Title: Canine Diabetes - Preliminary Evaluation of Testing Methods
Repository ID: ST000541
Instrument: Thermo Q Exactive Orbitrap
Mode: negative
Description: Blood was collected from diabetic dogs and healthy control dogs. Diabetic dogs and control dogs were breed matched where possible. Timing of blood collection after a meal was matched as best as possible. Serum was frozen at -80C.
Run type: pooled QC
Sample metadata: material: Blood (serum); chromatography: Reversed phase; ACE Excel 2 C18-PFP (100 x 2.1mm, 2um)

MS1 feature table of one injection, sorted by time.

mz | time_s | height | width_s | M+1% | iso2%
243.9467 | 502 | 3.3e4 | 50 | - | -
232.1169 | 502 | 9.3e4 | 2 | 21 | -
229.0981 | 502 | 3.5e4 | 2 | 21 | -
378.9182 | 503 | 4.9e4 | 49 | - | -
156.8954 | 503 | 3.7e4 | 51 | - | -
98.0245 | 503 | 7.8e4 | 5 | - | -
104.9537 | 504 | 1.8e5 | 106 | - | -
92.9276 | 505 | 7.1e4 | 20 | - | -
287.1036 | 505 | 8.4e4 | 2 | 19 | -
391.0317 | 505 | 8.1e4 | 2 | 15 | -
111.0086 | 505 | 3.5e4 | 2 | - | -
98.0245 | 507 | 7.5e4 | 4 | - | -
305.0965 | 507 | 5.1e4 | 2 | 18 | -
187.0976 | 507 | 5.0e4 | 10 | - | -
304.9139 | 507 | 1.7e5 | 51 | - | -
248.9603 | 507 | 1.5e5 | 51 | - | -
164.9570 | 508 | 1.3e5 | 144 | - | -
146.9234 | 508 | 3.6e4 | 51 | - | -
238.9316 | 508 | 4.0e4 | 50 | - | -
182.8964 | 508 | 3.3e4 | 51 | - | -
192.9281 | 509 | 3.3e4 | 48 | - | -
119.9470 | 509 | 1.5e5 | 55 | - | -
197.9631 | 509 | 1.0e5 | 41 | - | -
121.9442 | 509 | 4.4e4 | 42 | - | -
146.9661 | 509 | 1.1e5 | 30 | - | -
172.8679 | 510 | 1.8e5 | 1 | - | -
126.8811 | 510 | 1.5e5 | 1 | - | -
128.8781 | 510 | 9.2e4 | 1 | - | -
168.8362 | 510 | 5.9e4 | 1 | - | -
481.2650 | 510 | 4.6e4 | 1 | 34 | -
471.2368 | 510 | 4.4e4 | 1 | - | -
90.9801 | 510 | 3.6e4 | 7 | - | -
174.8284 | 510 | 3.4e4 | 1 | - | -
158.8467 | 510 | 1.1e5 | 1 | - | -
170.8334 | 510 | 8.9e4 | 1 | - | -
172.8303 | 510 | 6.5e4 | 1 | - | -
166.8330 | 510 | 4.9e4 | 1 | - | -
161.8424 | 510 | 4.0e4 | 1 | - | -
163.8394 | 510 | 4.0e4 | 1 | - | -
373.9930 | 510 | 3.4e4 | 1 | - | -
294.0573 | 510 | 4.7e4 | 2 | - | -
292.0373 | 510 | 1.4e5 | 3 | - | -
317.0392 | 510 | 9.8e4 | 3 | - | -
399.9952 | 510 | 4.6e4 | 2 | - | -
385.0261 | 510 | 3.6e4 | 3 | - | -
86.0241 | 510 | 3.5e4 | 3 | - | -
362.0406 | 511 | 2.0e5 | 3 | 16 | -
241.9613 | 511 | 1.3e5 | 3 | - | -
549.1251 | 511 | 1.7e5 | 2 | 22 | -
159.0068 | 511 | 8.2e4 | 2 | - | -
531.1181 | 511 | 6.5e4 | 2 | - | -
352.0406 | 511 | 5.5e4 | 2 | - | -
73.0648 | 511 | 5.1e4 | 1 | - | -
736.2084 | 511 | 2.3e5 | 2 | 27 | -
525.1014 | 511 | 1.3e5 | 2 | - | -
503.1207 | 511 | 1.2e5 | 2 | - | -
465.1720 | 511 | 9.2e4 | 2 | - | -
758.1915 | 511 | 8.9e4 | 2 | 43 | -
306.0067 | 511 | 6.6e4 | 3 | - | -
132.0301 | 511 | 6.4e4 | 3 | - | -
390.0387 | 511 | 6.1e4 | 4 | - | -
247.9057 | 511 | 5.0e4 | 2 | - | -
370.9467 | 511 | 4.7e4 | 2 | - | -
257.9340 | 511 | 2.7e5 | 3 | - | -
232.4517 | 511 | 2.5e5 | 1 | - | -
509.1356 | 511 | 2.3e5 | 2 | 26 | -
231.7084 | 511 | 1.9e5 | 1 | - | -
742.2261 | 511 | 1.6e5 | 2 | 40 | -
384.0226 | 511 | 2.6e5 | 3 | - | -
344.0589 | 511 | 1.2e5 | 2 | - | -
332.0080 | 511 | 9.6e4 | 3 | - | -
330.0590 | 511 | 8.3e4 | 2 | - | -
141.0307 | 511 | 5.6e4 | 12 | - | -
82.9715 | 512 | 8.1e4 | 97 | - | -
218.9457 | 512 | 5.0e4 | 22 | - | -
352.0124 | 512 | 4.7e4 | 2 | - | -
93.0075 | 512 | 8.8e4 | 13 | - | -
158.8468 | 512 | 8.7e4 | 1 | - | -
312.0237 | 512 | 7.6e4 | 4 | - | -
452.0100 | 512 | 5.4e4 | 2 | - | -
373.9930 | 512 | 3.7e4 | 1 | - | -
170.8709 | 512 | 2.3e5 | 1 | - | -
172.8679 | 512 | 1.5e5 | 1 | - | -
126.8811 | 512 | 1.5e5 | 1 | - | -
361.2231 | 512 | 1.4e5 | 2 | 21 | -
170.8334 | 512 | 8.8e4 | 1 | - | -
128.8782 | 512 | 8.3e4 | 1 | - | -
172.8305 | 512 | 6.4e4 | 1 | - | -
168.8362 | 512 | 5.3e4 | 1 | - | -
166.8332 | 512 | 5.1e4 | 1 | - | -
187.8609 | 512 | 4.3e4 | 1 | - | -
154.9742 | 512 | 7.4e4 | 78 | - | -
230.9558 | 512 | 5.9e4 | 35 | - | -
243.1134 | 513 | 2.0e5 | 2 | 17 | -
127.0504 | 513 | 4.1e4 | 3 | - | -
121.0296 | 513 | 1.7e5 | 16 | 5 | -
156.9754 | 513 | 5.5e4 | 26 | - | -
178.9777 | 513 | 4.5e4 | 43 | - | -
84.9903 | 513 | 3.5e4 | 50 | - | -
98.0244 | 513 | 7.3e4 | 1 | - | -
156.8954 | 513 | 3.6e4 | 97 | - | -
94.9247 | 514 | 4.6e4 | 5 | - | -
195.0638 | 514 | 1.6e5 | 3 | 10 | -
103.0147 | 514 | 4.8e4 | 60 | - | -
98.0245 | 514 | 7.5e4 | 6 | - | -
257.0343 | 514 | 5.1e4 | 3 | 8 | -
164.9570 | 515 | 1.2e5 | 140 | - | -
304.9139 | 515 | 1.7e5 | 138 | - | -
168.9893 | 515 | 9.2e4 | 7 | - | -
212.9791 | 515 | 9.0e4 | 7 | 4 | -
175.0974 | 516 | 8.8e4 | 12 | - | -
234.9115 | 517 | 3.8e4 | 139 | - | -
154.8986 | 517 | 5.2e4 | 138 | - | -
94.9247 | 517 | 4.7e4 | 3 | - | -
277.0328 | 518 | 5.9e4 | 2 | - | -
361.2231 | 519 | 2.7e5 | 2 | 18 | 4
92.9276 | 519 | 6.5e4 | 12 | - | -
98.0245 | 521 | 7.1e4 | 5 | - | -
300.9020 | 521 | 3.9e4 | 139 | - | -
92.9745 | 521 | 3.9e4 | 9 | - | -
226.9276 | 522 | 4.3e4 | 98 | - | -
145.0870 | 522 | 4.1e4 | 12 | - | -
429.2105 | 523 | 5.5e4 | 2 | 18 | -
217.1080 | 524 | 8.4e4 | 3 | 12 | -
172.9415 | 524 | 3.8e4 | 86 | - | -
182.9885 | 524 | 2.6e5 | 28 | - | -
261.1341 | 524 | 5.0e4 | 2 | 15 | -
115.0148 | 524 | 3.9e4 | 140 | - | -
228.9938 | 525 | 7.9e4 | 23 | - | -
187.0976 | 525 | 4.3e4 | 8 | - | -
93.0075 | 525 | 8.9e4 | 11 | - | -
239.0536 | 525 | 4.8e4 | 5 | - | -
481.2655 | 525 | 6.2e4 | 2 | 28 | -
127.0764 | 525 | 4.0e4 | 7 | - | -
98.0244 | 525 | 7.2e4 | 3 | - | -
343.0886 | 526 | 6.5e4 | 2 | 14 | 32
94.9247 | 526 | 4.5e4 | 7 | - | -
93.0075 | 527 | 8.1e4 | 2 | - | -
157.0870 | 527 | 4.4e4 | 16 | - | -
279.1348 | 527 | 1.2e5 | 2 | 14 | -
166.9243 | 528 | 2.0e5 | 140 | - | -
481.2655 | 528 | 5.7e4 | 2 | - | -
130.9656 | 528 | 3.3e4 | 139 | - | -
93.0074 | 529 | 8.7e4 | 2 | - | -
305.1604 | 529 | 4.2e4 | 2 | - | -
92.9276 | 529 | 6.7e4 | 7 | - | -
98.0244 | 531 | 7.1e4 | 4 | - | -
372.9012 | 531 | 5.1e4 | 125 | - | -
201.1132 | 532 | 8.2e4 | 3 | 11 | -
92.9745 | 532 | 3.8e4 | 5 | - | -
259.1185 | 533 | 4.2e4 | 3 | 19 | -
93.0074 | 533 | 8.9e4 | 4 | - | -
98.0244 | 533 | 6.9e4 | 6 | - | -
261.1342 | 533 | 2.6e5 | 2 | 15 | -
176.9603 | 534 | 7.0e4 | 141 | - | -
361.2231 | 536 | 2.3e5 | 3 | 19 | -
178.9489 | 538 | 1.2e5 | 142 | - | -
98.0244 | 538 | 6.4e4 | 2 | - | -
259.1185 | 538 | 3.5e4 | 3 | - | -
231.1236 | 540 | 6.0e4 | 2 | - | -
429.2105 | 541 | 6.5e4 | 2 | 22 | -
93.0075 | 542 | 8.8e4 | 3 | - | -
92.9276 | 542 | 6.5e4 | 15 | - | -
98.0244 | 542 | 6.6e4 | 3 | - | -
94.9247 | 545 | 4.9e4 | 29 | - | -
98.0245 | 545 | 6.7e4 | 3 | - | -
92.9745 | 546 | 4.1e4 | 26 | - | -
149.0243 | 546 | 7.2e4 | 17 | - | -
98.0245 | 546 | 6.2e4 | 7 | - | -
93.0075 | 547 | 9.0e4 | 3 | - | -
159.1026 | 548 | 4.5e4 | 15 | - | -
88.0036 | 549 | 7.0e4 | 3 | - | -
93.0075 | 550 | 9.3e4 | 3 | - | -
232.9146 | 550 | 1.0e5 | 139 | - | -
92.9276 | 550 | 6.1e4 | 3 | - | -
251.1306 | 551 | 3.3e4 | 2 | - | -
319.1299 | 552 | 7.9e4 | 2 | 18 | -
88.0036 | 552 | 7.1e4 | 10 | - | -
252.1365 | 552 | 3.9e4 | 3 | - | -
93.0074 | 552 | 8.5e4 | 1 | - | -
175.9594 | 553 | 1.8e5 | 141 | - | -
243.1236 | 553 | 1.6e5 | 2 | 14 | -
121.9441 | 553 | 5.5e4 | 85 | - | -
253.1444 | 553 | 4.0e4 | 3 | 16 | -
339.0373 | 553 | 3.8e4 | 3 | 17 | -
90.9801 | 553 | 3.4e4 | 50 | - | -
271.0499 | 554 | 1.3e5 | 2 | 12 | -
277.0667 | 554 | 8.3e4 | 2 | 11 | -
347.1245 | 554 | 4.7e4 | 2 | 18 | -
92.9276 | 555 | 6.6e4 | 11 | - | -
163.1161 | 556 | 8.5e4 | 2 | - | -
145.0870 | 557 | 1.6e5 | 7 | 7 | -
101.0242 | 557 | 3.9e4 | 140 | - | -
310.9309 | 557 | 1.5e5 | 139 | - | -
243.9467 | 558 | 3.5e4 | 139 | - | -
320.8862 | 558 | 5.8e4 | 140 | - | -
88.0036 | 562 | 5.9e4 | 8 | - | -
243.1236 | 562 | 8.9e4 | 2 | 12 | -
345.2280 | 562 | 3.4e4 | 2 | 28 | -
199.0975 | 562 | 7.8e4 | 4 | 11 | -
